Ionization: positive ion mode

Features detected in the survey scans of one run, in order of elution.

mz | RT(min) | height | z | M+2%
100.432 | 8.16 | 1.3e1 | - | -
106.908 | 8.16 | 9.1e0 | - | -
109.027 | 8.18 | 1.0e1 | - | -
149.027 | 8.18 | 9.8e0 | - | -
448.193 | 8.18 | 7.1e0 | - | -
109.969 | 8.20 | 2.1e1 | - | -
124.959 | 8.20 | 1.8e1 | - | -
185.920 | 8.20 | 1.7e1 | - | -
179.066 | 8.20 | 8.1e0 | - | -
252.854 | 8.21 | 1.2e1 | - | -
147.931 | 8.23 | 1.6e1 | - | -
185.987 | 8.25 | 1.7e1 | - | -
155.975 | 8.25 | 1.1e1 | - | -
112.517 | 8.25 | 9.1e0 | - | -
211.930 | 8.25 | 5.1e0 | - | -
186.986 | 8.26 | 3.3e1 | - | -
178.993 | 8.26 | 3.0e1 | - | -
156.985 | 8.26 | 1.8e1 | - | -
111.517 | 8.26 | 1.8e1 | - | -
116.966 | 8.26 | 1.5e1 | - | -
100.346 | 8.26 | 1.1e1 | - | -
100.930 | 8.26 | 8.1e0 | - | -
182.964 | 8.28 | 3.2e1 | - | -
241.886 | 8.28 | 2.8e1 | - | -
228.196 | 8.28 | 2.0e1 | - | -
101.067 | 8.28 | 1.6e1 | - | -
245.877 | 8.28 | 1.4e1 | - | -
223.989 | 8.28 | 1.1e1 | - | -
174.953 | 8.28 | 7.7e0 | - | -
155.000 | 8.30 | 1.6e1 | - | -
153.129 | 8.30 | 1.1e1 | - | -
158.004 | 8.31 | 1.2e1 | - | -
285.842 | 8.31 | 8.1e0 | - | -
185.924 | 8.35 | 2.7e1 | - | -
122.518 | 8.35 | 1.0e1 | - | -
102.951 | 8.35 | 8.1e0 | - | -
308.022 | 8.35 | 5.6e0 | - | -
187.921 | 8.37 | 3.0e1 | - | -
351.026 | 8.37 | 2.5e1 | - | -
195.916 | 8.37 | 1.0e1 | - | -
149.021 | 8.37 | 9.1e0 | - | -
184.923 | 8.38 | 3.0e1 | - | -
337.024 | 8.38 | 1.6e1 | - | -
103.961 | 8.40 | 1.1e1 | - | -
241.881 | 8.42 | 2.2e1 | - | -
181.927 | 8.42 | 2.1e1 | - | -
306.883 | 8.42 | 1.6e1 | - | -
118.961 | 8.42 | 1.1e1 | - | -
174.957 | 8.42 | 8.1e0 | - | -
306.888 | 8.43 | 1.3e1 | - | -
243.881 | 8.45 | 3.3e1 | - | -
189.928 | 8.45 | 2.0e1 | - | -
153.128 | 8.45 | 1.1e1 | - | -
106.515 | 8.45 | 7.2e0 | - | -
100.960 | 8.47 | 3.2e1 | - | -
236.939 | 8.47 | 1.2e1 | - | -
184.927 | 8.48 | 2.6e1 | - | -
170.097 | 8.48 | 2.6e1 | - | -
101.070 | 8.48 | 1.6e1 | - | -
122.513 | 8.48 | 1.3e1 | - | -
110.975 | 8.48 | 1.1e1 | - | -
334.020 | 8.50 | 2.8e1 | - | -
136.531 | 8.50 | 2.7e1 | - | -
142.993 | 8.50 | 2.4e1 | - | -
281.049 | 8.50 | 1.4e1 | - | -
137.531 | 8.50 | 1.4e1 | - | -
135.532 | 8.50 | 1.3e1 | - | -
123.513 | 8.50 | 7.1e0 | - | -
170.100 | 8.52 | 2.7e1 | - | -
243.886 | 8.52 | 2.6e1 | - | -
119.959 | 8.52 | 1.8e1 | - | -
158.002 | 8.54 | 2.2e1 | - | -
607.144 | 8.54 | 1.7e1 | - | -
298.084 | 8.54 | 7.0e0 | - | -
187.975 | 8.54 | 5.9e0 | - | -
154.966 | 8.55 | 3.4e1 | - | -
297.081 | 8.55 | 1.9e1 | - | -
124.959 | 8.55 | 1.8e1 | - | -
223.059 | 8.57 | 2.1e1 | - | -
239.887 | 8.57 | 7.7e0 | - | -
113.014 | 8.59 | 8.5e0 | - | -
185.921 | 8.60 | 2.6e1 | - | -
299.073 | 8.60 | 6.1e0 | - | -
128.032 | 8.62 | 1.0e1 | - | -
202.422 | 8.62 | 6.1e0 | - | -
128.948 | 8.64 | 3.1e1 | - | -
185.984 | 8.65 | 2.7e1 | - | -
109.967 | 8.65 | 1.7e1 | - | -
263.892 | 8.65 | 6.1e0 | - | -
154.964 | 8.67 | 3.4e1 | - | -
102.009 | 8.67 | 1.7e1 | - | -
259.852 | 8.67 | 1.1e1 | - | -
195.990 | 8.67 | 7.1e0 | - | -
500.134 | 8.69 | 2.1e1 | - | -
111.518 | 8.69 | 1.9e1 | - | -
147.941 | 8.71 | 2.7e1 | - | -
182.963 | 8.71 | 2.5e1 | - | -
568.253 | 8.71 | 2.4e1 | - | -
390.975 | 8.71 | 1.9e1 | - | -
108.514 | 8.71 | 1.8e1 | - | -
119.960 | 8.71 | 1.6e1 | - | -
408.984 | 8.71 | 1.5e1 | - | -
609.145 | 8.71 | 1.2e1 | - | -
179.067 | 8.71 | 1.2e1 | - | -
313.900 | 8.72 | 1.7e1 | - | -
159.964 | 8.74 | 2.0e1 | - | -
284.904 | 8.74 | 9.6e0 | - | -
156.962 | 8.74 | 8.1e0 | - | -
100.954 | 8.76 | 2.9e1 | - | -
241.879 | 8.76 | 2.6e1 | - | -
162.059 | 8.76 | 2.3e1 | - | -
155.005 | 8.76 | 1.2e1 | - | -
188.976 | 8.76 | 8.0e0 | - | -
171.153 | 8.76 | 7.1e0 | - | -
283.849 | 8.76 | 6.3e0 | - | -
128.953 | 8.77 | 3.1e1 | - | -
142.965 | 8.77 | 1.9e1 | - | -
134.059 | 8.77 | 1.2e1 | - | -
153.960 | 8.79 | 2.0e1 | - | -
176.070 | 8.79 | 9.8e0 | - | -
100.929 | 8.79 | 8.1e0 | - | -
128.950 | 8.81 | 2.3e1 | - | -
297.079 | 8.81 | 2.1e1 | - | -
302.847 | 8.81 | 1.6e1 | - | -
135.971 | 8.83 | 2.5e1 | - | -
281.044 | 8.83 | 1.3e1 | - | -
101.937 | 8.83 | 7.1e0 | - | -
132.043 | 8.84 | 2.8e1 | - | -
240.083 | 8.84 | 2.5e1 | - | -
106.903 | 8.84 | 6.1e0 | - | -
142.991 | 8.86 | 3.3e1 | - | -
145.053 | 8.86 | 2.0e1 | - | -
181.922 | 8.86 | 2.0e1 | - | -
196.094 | 8.86 | 1.3e1 | - | -
223.989 | 8.86 | 1.3e1 | - | -
118.960 | 8.86 | 1.0e1 | - | -
313.902 | 8.86 | 1.0e1 | - | -
146.059 | 8.88 | 2.2e1 | - | -
100.218 | 8.88 | 7.1e0 | - | -
184.926 | 8.89 | 2.4e1 | - | -
149.935 | 8.89 | 1.9e1 | - | -
224.092 | 8.89 | 1.8e1 | - | -
100.151 | 8.89 | 1.3e1 | - | -
161.966 | 8.89 | 1.0e1 | - | -
155.966 | 8.89 | 1.0e1 | - | -
166.088 | 8.89 | 9.1e0 | - | -
256.911 | 8.89 | 6.4e0 | - | -
100.286 | 8.89 | 6.1e0 | - | -
133.929 | 8.89 | 6.1e0 | - | -
111.515 | 8.91 | 8.9e0 | - | -
187.922 | 8.93 | 3.3e1 | - | -
178.991 | 8.93 | 2.6e1 | - | -
100.468 | 8.93 | 9.6e0 | - | -
182.958 | 8.94 | 3.3e1 | - | -
112.516 | 8.94 | 1.2e1 | - | -
102.011 | 8.94 | 9.4e0 | - | -
113.014 | 8.94 | 8.1e0 | - | -
108.961 | 8.96 | 2.1e1 | - | -
300.852 | 8.96 | 1.6e1 | - | -
153.124 | 8.96 | 1.2e1 | - | -
185.982 | 8.98 | 1.7e1 | - | -
297.086 | 8.98 | 1.6e1 | - | -
239.893 | 8.98 | 7.1e0 | - | -
171.147 | 9.00 | 7.1e0 | - | -
135.969 | 9.01 | 2.6e1 | - | -
116.965 | 9.01 | 1.2e1 | - | -
144.963 | 9.03 | 1.2e1 | - | -
118.957 | 9.03 | 1.1e1 | - | -
128.032 | 9.03 | 9.1e0 | - | -
466.221 | 9.05 | 3.2e1 | - | -
142.968 | 9.05 | 2.4e1 | - | -
432.240 | 9.06 | 1.8e1 | - | -
189.928 | 9.06 | 1.6e1 | - | -
490.102 | 9.06 | 9.1e0 | - | -
323.042 | 9.08 | 2.5e1 | - | -
178.990 | 9.08 | 2.3e1 | - | -
177.052 | 9.08 | 1.0e1 | - | -
208.944 | 9.08 | 6.1e0 | - | -
350.242 | 9.08 | 5.1e0 | - | -
297.080 | 9.10 | 1.7e1 | - | -
161.970 | 9.10 | 1.3e1 | - | -
135.970 | 9.11 | 2.5e1 | - | -
119.959 | 9.11 | 2.2e1 | - | -
185.985 | 9.11 | 1.8e1 | - | -
250.856 | 9.11 | 1.4e1 | - | -
391.275 | 9.11 | 1.2e1 | - | -
245.876 | 9.13 | 2.2e1 | - | -
389.171 | 9.13 | 1.3e1 | - | -
135.929 | 9.13 | 8.1e0 | - | -
241.882 | 9.15 | 2.6e1 | - | -
144.970 | 9.15 | 1.4e1 | - | -
101.292 | 9.15 | 6.1e0 | - | -
149.022 | 9.17 | 1.6e1 | - | -
215.885 | 9.17 | 7.1e0 | - | -
130.967 | 9.18 | 2.5e1 | - | -
149.933 | 9.18 | 2.4e1 | - | -
124.960 | 9.18 | 1.6e1 | - | -
223.058 | 9.18 | 1.4e1 | - | -
242.880 | 9.18 | 8.1e0 | - | -
179.071 | 9.18 | 8.1e0 | - | -
133.929 | 9.18 | 7.1e0 | - | -
432.229 | 9.20 | 2.4e1 | 1 | -
184.927 | 9.20 | 2.1e1 | - | -
128.954 | 9.20 | 2.0e1 | - | -
409.161 | 9.20 | 1.8e1 | - | -
108.515 | 9.20 | 1.7e1 | - | -
486.089 | 9.20 | 1.7e1 | - | -
109.968 | 9.20 | 1.7e1 | - | -
304.852 | 9.20 | 1.4e1 | - | -
369.172 | 9.20 | 1.4e1 | - | -
147.954 | 9.20 | 1.2e1 | - | -
488.255 | 9.22 | 2.8e1 | - | -
389.179 | 9.22 | 2.3e1 | - | -
432.237 | 9.22 | 1.7e1 | - | -
101.069 | 9.22 | 1.6e1 | - | -
165.988 | 9.22 | 9.1e0 | - | -
103.961 | 9.22 | 9.1e0 | - | -
174.958 | 9.22 | 8.1e0 | - | -
111.519 | 9.23 | 2.4e1 | - | -
201.005 | 9.23 | 1.1e1 | - | -
111.969 | 9.25 | 1.6e1 | - | -
158.000 | 9.25 | 1.4e1 | - | -
118.961 | 9.25 | 9.5e0 | - | -
182.964 | 9.27 | 3.4e1 | - | -
124.957 | 9.27 | 1.3e1 | - | -
257.848 | 9.27 | 1.2e1 | - | -
155.001 | 9.28 | 2.6e1 | - | -
297.076 | 9.28 | 1.5e1 | - | -
144.965 | 9.28 | 1.1e1 | - | -
178.034 | 9.30 | 1.3e1 | - | -
153.127 | 9.30 | 1.2e1 | - | -
114.967 | 9.32 | 2.5e1 | - | -
189.926 | 9.32 | 1.6e1 | - | -
211.426 | 9.32 | 1.0e1 | - | -
313.903 | 9.34 | 2.0e1 | - | -
113.014 | 9.34 | 1.6e1 | - | -
112.518 | 9.34 | 1.4e1 | - | -
252.855 | 9.34 | 1.1e1 | - | -
244.882 | 9.37 | 1.3e1 | - | -
149.929 | 9.39 | 1.6e1 | - | -
181.926 | 9.40 | 2.4e1 | - | -
184.925 | 9.42 | 2.8e1 | - | -
158.004 | 9.42 | 2.1e1 | - | -
147.939 | 9.44 | 2.6e1 | - | -
100.441 | 9.44 | 1.4e1 | - | -
116.965 | 9.45 | 1.2e1 | - | -
245.877 | 9.47 | 2.0e1 | - | -
189.931 | 9.47 | 1.5e1 | - | -
109.511 | 9.49 | 7.1e0 | - | -
100.956 | 9.51 | 2.1e1 | - | -
297.080 | 9.51 | 2.0e1 | - | -
119.958 | 9.51 | 1.7e1 | - | -
108.905 | 9.51 | 6.1e0 | - | -
185.922 | 9.52 | 2.9e1 | - | -
260.881 | 9.52 | 1.3e1 | - | -
133.928 | 9.52 | 8.1e0 | - | -
156.963 | 9.52 | 7.6e0 | - | -
131.977 | 9.52 | 6.0e0 | - | -
101.118 | 9.52 | 5.3e0 | - | -
250.861 | 9.54 | 1.6e1 | - | -
109.969 | 9.54 | 1.6e1 | - | -
303.876 | 9.54 | 1.1e1 | - | -
118.961 | 9.54 | 9.6e0 | - | -
102.011 | 9.54 | 7.3e0 | - | -
100.769 | 9.54 | 4.1e0 | - | -
142.989 | 9.56 | 3.0e1 | - | -
185.986 | 9.56 | 2.0e1 | - | -
299.075 | 9.56 | 5.1e0 | - | -
156.989 | 9.57 | 2.2e1 | - | -
281.049 | 9.57 | 1.0e1 | - | -
114.966 | 9.59 | 2.6e1 | - | -
112.959 | 9.61 | 3.3e1 | - | -
182.960 | 9.61 | 3.2e1 | - | -
245.882 | 9.61 | 1.5e1 | - | -
100.319 | 9.61 | 5.6e0 | - | -
126.966 | 9.62 | 1.6e1 | - | -
100.679 | 9.62 | 9.2e0 | - | -
391.280 | 9.64 | 1.6e1 | - | -
281.053 | 9.64 | 1.6e1 | - | -
111.972 | 9.64 | 1.1e1 | - | -
223.061 | 9.64 | 8.1e0 | - | -
144.962 | 9.66 | 1.3e1 | - | -
106.907 | 9.66 | 1.0e1 | - | -
215.893 | 9.66 | 4.1e0 | - | -
159.965 | 9.68 | 1.6e1 | - | -
118.961 | 9.68 | 1.1e1 | - | -
121.955 | 9.68 | 5.4e0 | - | -
293.872 | 9.69 | 1.6e1 | - | -
183.925 | 9.69 | 1.3e1 | - | -
298.855 | 9.69 | 9.1e0 | - | -
113.013 | 9.69 | 8.1e0 | - | -
133.932 | 9.69 | 4.1e0 | - | -
135.969 | 9.71 | 2.3e1 | - | -
154.998 | 9.73 | 1.8e1 | - | -
101.071 | 9.74 | 1.5e1 | - | -
313.910 | 9.74 | 1.3e1 | - | -
110.973 | 9.76 | 1.5e1 | - | -
102.506 | 9.78 | 1.8e1 | - | -
256.914 | 9.78 | 6.1e0 | - | -
306.887 | 9.79 | 1.7e1 | - | -
182.963 | 9.81 | 3.2e1 | - | -
147.927 | 9.81 | 1.4e1 | - | -
211.428 | 9.81 | 9.9e0 | - | -
113.016 | 9.83 | 8.1e0 | - | -
211.935 | 9.83 | 4.1e0 | - | -
125.965 | 9.85 | 3.3e1 | - | -
244.884 | 9.85 | 9.5e0 | - | -
103.964 | 9.85 | 7.1e0 | - | -
155.973 | 9.85 | 7.1e0 | - | -
101.368 | 9.85 | 4.1e0 | - | -
119.955 | 9.86 | 2.2e1 | - | -
153.125 | 9.86 | 1.8e1 | - | -
186.924 | 9.86 | 1.6e1 | - | -
131.972 | 9.86 | 8.1e0 | - | -
213.883 | 9.86 | 5.5e0 | - | -
121.958 | 9.86 | 5.1e0 | - | -
185.987 | 9.88 | 2.3e1 | - | -
111.517 | 9.90 | 2.0e1 | - | -
223.987 | 9.90 | 9.7e0 | - | -
242.876 | 9.90 | 8.1e0 | - | -
201.006 | 9.90 | 4.1e0 | - | -
209.188 | 9.91 | 3.0e1 | - | -
188.106 | 9.91 | 2.0e1 | - | -
245.878 | 9.91 | 1.8e1 | - | -
191.176 | 9.91 | 1.4e1 | - | -
147.942 | 9.93 | 2.3e1 | - | -
189.926 | 9.93 | 1.2e1 | - | -
161.970 | 9.93 | 9.1e0 | - | -
144.989 | 9.93 | 8.1e0 | - | -
124.960 | 9.95 | 1.6e1 | - | -
179.069 | 9.95 | 9.1e0 | - | -
252.860 | 9.96 | 1.0e1 | - | -
146.956 | 9.96 | 1.0e1 | - | -
144.962 | 10.00 | 8.2e0 | - | -
154.964 | 10.02 | 3.1e1 | - | -
185.924 | 10.02 | 2.8e1 | - | -
102.009 | 10.02 | 1.1e1 | - | -
129.126 | 10.02 | 6.1e0 | - | -
149.933 | 10.03 | 2.5e1 | - | -
106.905 | 10.03 | 8.6e0 | - | -
266.882 | 10.03 | 6.9e0 | - | -
258.879 | 10.05 | 1.5e1 | - | -
182.965 | 10.07 | 3.3e1 | - | -
153.960 | 10.07 | 1.7e1 | - | -
124.961 | 10.07 | 1.5e1 | - | -
241.883 | 10.08 | 3.2e1 | - | -
100.956 | 10.08 | 2.8e1 | - | -
155.001 | 10.08 | 1.5e1 | - | -
199.172 | 10.08 | 6.1e0 | - | -
185.985 | 10.10 | 1.8e1 | - | -
147.932 | 10.10 | 1.5e1 | - | -
100.442 | 10.10 | 1.1e1 | - | -
155.972 | 10.10 | 8.1e0 | - | -
267.933 | 10.10 | 7.0e0 | - | -
114.964 | 10.12 | 3.4e1 | - | -
102.960 | 10.12 | 1.3e1 | - | -
108.962 | 10.15 | 2.4e1 | - | -
178.989 | 10.15 | 2.2e1 | - | -
119.051 | 10.15 | 1.0e1 | - | -
277.959 | 10.15 | 1.0e1 | - | -
271.933 | 10.15 | 8.2e0 | - | -
281.953 | 10.17 | 3.1e1 | - | -
153.956 | 10.17 | 1.5e1 | - | -
128.030 | 10.17 | 1.1e1 | - | -
108.908 | 10.17 | 8.1e0 | - | -
116.968 | 10.19 | 2.0e1 | - | -
283.946 | 10.19 | 9.1e0 | - | -
115.036 | 10.19 | 8.6e0 | - | -
211.427 | 10.19 | 8.1e0 | - | -
332.277 | 10.20 | 2.4e1 | - | -
269.933 | 10.20 | 1.7e1 | - | -
158.002 | 10.20 | 1.6e1 | - | -
313.896 | 10.20 | 1.2e1 | - | -
379.881 | 10.20 | 1.1e1 | - | -
165.984 | 10.20 | 8.1e0 | - | -
185.922 | 10.22 | 2.7e1 | - | -
161.955 | 10.22 | 2.5e1 | - | -
149.133 | 10.22 | 1.4e1 | - | -
159.965 | 10.22 | 1.2e1 | - | -
133.926 | 10.22 | 6.1e0 | - | -
180.028 | 10.24 | 2.1e1 | - | -
417.172 | 10.24 | 1.3e1 | - | -
118.957 | 10.24 | 8.8e0 | - | -
121.100 | 10.25 | 2.1e1 | - | -
144.966 | 10.25 | 1.3e1 | - | -
110.980 | 10.25 | 1.0e1 | - | -
106.906 | 10.25 | 8.2e0 | - | -
100.146 | 10.27 | 9.1e0 | - | -
252.857 | 10.27 | 6.8e0 | - | -
107.083 | 10.29 | 8.8e0 | - | -
127.965 | 10.30 | 8.1e0 | - | -
109.969 | 10.32 | 1.6e1 | - | -
297.079 | 10.32 | 1.6e1 | - | -
189.928 | 10.32 | 1.3e1 | - | -
103.957 | 10.32 | 1.0e1 | - | -
202.418 | 10.32 | 4.1e0 | - | -
390.318 | 10.34 | 1.1e1 | - | -
286.896 | 10.34 | 1.0e1 | - | -
183.966 | 10.34 | 8.1e0 | - | -
100.301 | 10.34 | 7.1e0 | - | -
